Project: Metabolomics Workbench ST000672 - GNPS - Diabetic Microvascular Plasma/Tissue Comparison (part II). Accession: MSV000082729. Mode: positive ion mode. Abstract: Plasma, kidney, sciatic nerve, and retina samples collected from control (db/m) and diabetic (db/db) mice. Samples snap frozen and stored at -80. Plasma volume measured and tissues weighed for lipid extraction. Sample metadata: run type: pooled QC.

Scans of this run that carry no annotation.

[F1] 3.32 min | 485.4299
│ mz │ RelativeIntensity │
│ 57.0706 │ 2 │
│ 59.0626 │ 4 │
│ 100.1145 │ 34 │
│ 268.9773 │ 2 │
│ 268.9871 │ 6 │
│ 312.9848 │ 54 │
│ 326.9435 │ 4 │
│ 326.9697 │ 52 │
│ 365.2285 │ 35 │
│ 425.1675 │ 5 │
│ 485.4300 │ 100 │

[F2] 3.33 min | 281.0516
│ mz │ RelativeIntensity │
│ 73.0456 │ 2 │
│ 84.0811 │ 2 │
│ 98.9776 │ 2 │
│ 159.9975 │ 1 │
│ 161.0078 │ 2 │
│ 176.9818 │ 1 │
│ 190.9967 │ 3 │
│ 192.9776 │ 2 │
│ 202.9926 │ 1 │
│ 205.0131 │ 3 │
│ 207.0319 │ 6 │
│ 239.1488 │ 1 │
│ 239.1909 │ 2 │
│ 248.9900 │ 29 │
│ 250.9731 │ 1 │
│ 252.9419 │ 2 │
│ 252.9528 │ 1 │
│ 252.9896 │ 1 │
│ 265.0189 │ 30 │
│ 281.0509 │ 100 │

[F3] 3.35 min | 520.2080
│ mz │ RelativeIntensity │
│ 111.1181 │ 3 │
│ 310.9684 │ 3 │
│ 312.9868 │ 79 │
│ 315.0041 │ 5 │
│ 323.2275 │ 3 │
│ 326.9674 │ 100 │
│ 328.9844 │ 8 │
│ 330.9909 │ 2 │
│ 333.0154 │ 3 │
│ 357.0457 │ 2 │
│ 373.0426 │ 3 │
│ 375.0583 │ 32 │
│ 503.1801 │ 15 │
│ 520.2151 │ 4 │

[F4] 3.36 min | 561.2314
│ mz │ RelativeIntensity │
│ 59.0631 │ 17 │
│ 268.9784 │ 8 │
│ 269.9816 │ 20 │
│ 271.0053 │ 4 │
│ 271.9953 │ 10 │
│ 312.9522 │ 4 │
│ 314.0511 │ 6 │
│ 323.2299 │ 7 │
│ 326.9666 │ 100 │
│ 328.9782 │ 9 │
│ 332.0451 │ 11 │
│ 386.9721 │ 23 │
│ 399.0670 │ 15 │
│ 417.0684 │ 5 │
│ 441.1023 │ 12 │
│ 501.1567 │ 31 │
│ 501.1943 │ 13 │
│ 501.3035 │ 6 │
│ 501.3206 │ 4 │
│ 501.3444 │ 4 │
│ 526.9016 │ 3 │
│ 561.2314 │ 71 │

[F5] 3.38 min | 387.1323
│ mz │ RelativeIntensity │
│ 59.0635 │ 6 │
│ 173.1317 │ 7 │
│ 207.0276 │ 3 │
│ 252.9777 │ 5 │
│ 268.9858 │ 14 │
│ 271.0012 │ 7 │
│ 281.0429 │ 15 │
│ 312.9445 │ 23 │
│ 312.9672 │ 6 │
│ 312.9853 │ 15 │
│ 326.9693 │ 91 │
│ 344.9839 │ 8 │
│ 370.9399 │ 100 │
│ 384.9438 │ 4 │
│ 384.9572 │ 23 │

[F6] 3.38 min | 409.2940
│ mz │ RelativeIntensity │
│ 57.0749 │ 1 │
│ 71.0892 │ 2 │
│ 72.0894 │ 1 │
│ 113.1310 │ 1 │
│ 114.1327 │ 1 │
│ 143.0904 │ 1 │
│ 149.0230 │ 39 │
│ 150.0268 │ 27 │
│ 167.0335 │ 5 │
│ 168.0392 │ 2 │
│ 209.0317 │ 2 │
│ 266.1162 │ 1 │
│ 279.1473 │ 1 │
│ 280.1559 │ 1 │
│ 284.0595 │ 1 │
│ 328.9550 │ 2 │
│ 349.2412 │ 16 │
│ 391.2929 │ 1 │
│ 392.2881 │ 18 │
│ 409.2944 │ 100 │

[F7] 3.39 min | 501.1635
│ mz │ RelativeIntensity │
│ 142.9411 │ 3 │
│ 175.0439 │ 2 │
│ 268.9742 │ 7 │
│ 326.9661 │ 100 │
│ 328.9807 │ 5 │
│ 328.9973 │ 3 │
│ 399.0604 │ 14 │
│ 413.2719 │ 4 │
│ 441.1070 │ 16 │
│ 441.2987 │ 10 │

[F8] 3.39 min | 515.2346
│ mz │ RelativeIntensity │
│ 111.1145 │ 6 │
│ 252.9444 │ 4 │
│ 252.9819 │ 4 │
│ 252.9951 │ 6 │
│ 254.9597 │ 5 │
│ 268.9793 │ 100 │
│ 270.9929 │ 43 │
│ 286.9899 │ 7 │
│ 289.0051 │ 13 │
│ 313.0321 │ 4 │
│ 313.0453 │ 14 │
│ 323.2192 │ 4 │
│ 326.9622 │ 5 │
│ 331.0525 │ 36 │
│ 381.1817 │ 6 │
│ 387.1085 │ 3 │
│ 387.1205 │ 3 │
│ 457.2867 │ 3 │
│ 471.3482 │ 2 │
│ 498.2835 │ 3 │
│ 515.2303 │ 16 │

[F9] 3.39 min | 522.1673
│ mz │ RelativeIntensity │
│ 73.0499 │ 7 │
│ 132.1399 │ 11 │
│ 179.0017 │ 37 │
│ 239.0121 │ 7 │
│ 249.0780 │ 41 │
│ 298.9338 │ 39 │
│ 312.9493 │ 100 │
│ 313.9782 │ 13 │
│ 314.9875 │ 21 │
│ 326.9675 │ 68 │
│ 327.9689 │ 7 │
│ 328.9676 │ 30 │
│ 370.9357 │ 5 │
│ 372.9883 │ 76 │
│ 377.0583 │ 13 │
│ 443.0514 │ 11 │
│ 443.0700 │ 19 │
│ 445.0838 │ 66 │
│ 487.1249 │ 19 │
│ 487.1445 │ 11 │
│ 505.1455 │ 6 │
│ 505.1748 │ 11 │

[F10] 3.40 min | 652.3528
│ mz │ RelativeIntensity │
│ 88.0742 │ 1 │
│ 88.1126 │ 26 │
│ 268.9742 │ 1 │
│ 326.9550 │ 1 │
│ 386.9690 │ 4 │
│ 388.9463 │ 1 │
│ 402.9574 │ 5 │
│ 404.9474 │ 1 │
│ 449.0380 │ 2 │
│ 464.9610 │ 1 │
│ 524.9545 │ 2 │
│ 590.2183 │ 1 │
│ 592.1847 │ 3 │
│ 621.2150 │ 1 │
│ 652.3549 │ 100 │

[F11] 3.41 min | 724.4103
│ mz │ RelativeIntensity │
│ 59.0627 │ 1 │
│ 88.1128 │ 15 │
│ 100.1100 │ 1 │
│ 365.3237 │ 22 │
│ 366.3042 │ 1 │
│ 366.3278 │ 18 │
│ 366.3578 │ 1 │
│ 373.9893 │ 1 │
│ 664.4483 │ 1 │
│ 722.1046 │ 1 │
│ 724.4105 │ 100 │

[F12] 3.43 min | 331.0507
│ mz │ RelativeIntensity │
│ 91.0555 │ 10 │
│ 98.9855 │ 34 │
│ 149.0220 │ 12 │
│ 150.0248 │ 20 │
│ 176.9933 │ 9 │
│ 224.9209 │ 8 │
│ 236.9475 │ 24 │
│ 252.9422 │ 50 │
│ 252.9921 │ 39 │
│ 254.9643 │ 9 │
│ 254.9943 │ 26 │
│ 268.9770 │ 100 │
│ 270.9847 │ 16 │
│ 271.0052 │ 9 │
│ 288.9984 │ 12 │
│ 296.9117 │ 12 │
│ 300.9039 │ 10 │
│ 312.9522 │ 32 │
│ 312.9770 │ 11 │
│ 312.9985 │ 17 │
│ 326.9728 │ 21 │
│ 328.9696 │ 85 │
